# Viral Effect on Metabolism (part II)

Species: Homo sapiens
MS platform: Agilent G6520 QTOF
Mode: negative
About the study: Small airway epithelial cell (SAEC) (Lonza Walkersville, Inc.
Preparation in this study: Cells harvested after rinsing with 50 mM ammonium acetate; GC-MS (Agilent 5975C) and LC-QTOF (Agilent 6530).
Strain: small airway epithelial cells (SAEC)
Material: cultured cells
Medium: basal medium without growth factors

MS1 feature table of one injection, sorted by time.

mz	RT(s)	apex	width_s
262.073	710	1.2e3	18
207.199	710	9.9e2	154
194.940	711	2.9e3	120
271.083	711	2.4e3	38
261.057	711	1.7e3	48
351.091	711	1.2e3	8
494.964	711	1.2e3	35
302.943	711	1.0e3	12
225.079	713	1.6e3	47
609.353	713	1.6e3	86
286.101	713	1.5e3	13
502.254	713	1.3e3	20
262.954	714	2.2e3	58
663.354	714	1.9e3	34
347.215	714	1.1e3	34
435.278	715	1.7e3	6
351.095	715	1.3e3	24
468.269	715	1.1e3	20
238.096	715	1.1e3	8
462.278	715	1.0e3	16
243.075	716	1.6e3	45
238.902	716	1.3e3	61
391.247	716	1.2e3	8
217.001	716	1.2e3	26
209.069	717	2.5e3	202
325.019	717	2.0e3	70
214.939	718	2.3e3	55
248.047	718	2.0e3	25
344.974	718	1.4e3	13
448.264	718	1.4e3	64
530.298	718	1.2e3	20
155.947	718	1.1e3	90
365.109	718	1.0e3	66
245.045	719	2.8e3	11
270.934	719	1.6e3	16
342.826	719	1.0e3	16
191.065	719	1.0e3	13
326.851	720	2.1e3	35
220.941	720	1.7e3	44
476.321	720	1.2e3	8
194.979	720	1.1e3	10
357.169	721	2.1e3	11
380.975	721	1.1e3	12
307.028	721	1.0e3	16
94.981	722	2.5e3	124
664.345	722	1.3e3	23
394.975	722	1.2e3	77
192.069	723	1.7e3	54
517.287	724	1.9e3	28
165.035	724	1.7e3	6
474.260	724	1.3e3	20
323.203	724	1.2e3	28
495.286	724	1.1e3	26
499.280	724	1.0e3	25
286.103	725	1.3e3	40
419.224	725	1.1e3	10
689.383	725	1.0e3	21
230.988	726	2.2e3	15
344.968	726	1.3e3	7
418.250	726	1.3e3	54
173.104	726	1.1e3	45
278.920	726	1.1e3	10
357.217	726	1.1e3	11
238.093	726	9.9e2	24
262.075	727	1.3e3	9
294.898	727	1.2e3	25
474.268	727	1.0e3	8
192.957	728	2.0e3	39
280.985	728	1.7e3	64
391.243	728	1.3e3	48
486.247	728	1.1e3	8
399.147	728	1.1e3	12
141.125	728	1.0e3	17
211.064	729	1.6e3	77
165.031	729	1.4e3	4
248.045	729	1.3e3	13
490.288	729	1.1e3	14
132.993	729	1.1e3	5
180.995	730	2.3e3	31
472.253	730	1.9e3	83
273.020	730	1.4e3	28
543.300	730	1.1e3	8
181.000	731	2.5e3	14
345.086	731	2.0e3	28
388.132	731	1.4e3	39
176.926	731	1.1e3	14
274.053	732	2.8e3	137
308.100	732	1.8e3	12
248.047	732	1.5e3	46
174.953	732	1.4e3	46
286.048	732	1.0e3	6
138.020	732	1.0e3	93
289.078	733	1.8e3	7
246.982	733	1.3e3	7
192.902	733	1.3e3	40
505.269	733	1.1e3	44
474.257	733	1.1e3	12
292.914	733	9.9e2	22
136.937	734	2.2e3	121
513.295	734	2.0e3	17
591.334	734	1.9e3	106
261.126	734	1.5e3	86
490.282	734	1.3e3	19
537.335	734	1.2e3	29
380.979	734	1.1e3	15
217.003	735	1.7e3	50
232.913	735	1.5e3	21
365.238	735	1.4e3	7
305.042	735	1.4e3	24
211.068	735	1.2e3	15
468.263	735	1.1e3	18
358.161	735	1.1e3	9
446.253	735	1.1e3	9
278.927	735	9.8e2	27
515.292	736	2.7e3	111
210.913	736	2.0e3	10
529.285	736	1.6e3	80
270.929	736	1.5e3	6
357.169	736	1.5e3	26
196.989	737	1.4e3	35
276.050	737	1.3e3	77
530.296	737	1.0e3	19
662.370	738	1.2e3	103
277.050	738	1.0e3	27
470.255	739	2.8e3	118
201.026	739	2.1e3	47
517.284	739	2.0e3	43
156.952	739	1.8e3	7
531.286	739	1.4e3	48
388.135	739	1.1e3	30
565.319	739	1.0e3	20
230.985	740	2.2e3	14
444.245	740	1.6e3	75
460.240	740	1.1e3	11
563.353	740	9.9e2	25
463.281	741	1.7e3	8
661.369	741	1.3e3	69
664.351	741	1.0e3	7
151.027	742	2.4e3	15
325.017	742	1.6e3	11
529.281	742	1.3e3	9
460.307	742	1.2e3	27
583.344	743	1.3e3	18
273.034	744	2.7e3	9
342.824	744	1.5e3	58
195.046	744	1.1e3	7
461.284	745	2.8e3	94
262.875	745	1.3e3	64
230.990	746	2.1e3	39
236.862	746	1.9e3	11
114.926	746	1.8e3	61
276.854	746	1.5e3	34
471.265	747	1.6e3	34
263.043	747	1.5e3	15
418.253	747	1.4e3	23
351.095	747	1.2e3	7
418.247	748	1.4e3	8
232.920	748	9.9e2	12
236.861	749	2.1e3	37
435.284	749	2.1e3	41
475.294	749	1.8e3	9
271.082	749	1.7e3	30
474.271	749	1.3e3	11
501.264	749	1.3e3	29
450.300	749	1.0e3	8
635.357	750	2.0e3	94
663.357	750	1.6e3	14
211.065	750	1.1e3	7
260.880	751	2.4e3	44
476.326	751	1.9e3	28
475.298	751	1.7e3	79
491.275	751	1.1e3	49
326.851	752	2.5e3	45
304.169	752	1.7e3	124
529.283	752	1.3e3	33
351.094	752	1.3e3	36
1062.020	752	9.9e2	216
202.054	753	2.7e3	127
174.059	753	2.3e3	151
460.295	754	1.4e3	9
339.033	754	1.2e3	38
449.288	755	2.7e3	81
488.279	755	2.2e3	69
61.989	755	2.0e3	55
365.235	755	1.6e3	44
196.995	755	1.4e3	19
637.348	755	1.3e3	18
446.250	755	1.2e3	11
286.101	755	1.0e3	36
448.268	757	1.7e3	42
116.999	757	1.3e3	27
495.273	757	1.0e3	19
472.249	758	1.9e3	9
262.074	759	1.3e3	12
201.027	759	1.2e3	22
450.309	759	1.1e3	7
263.039	761	2.1e3	34
637.343	761	1.4e3	92
580.961	761	1.2e3	15
663.348	762	1.5e3	12
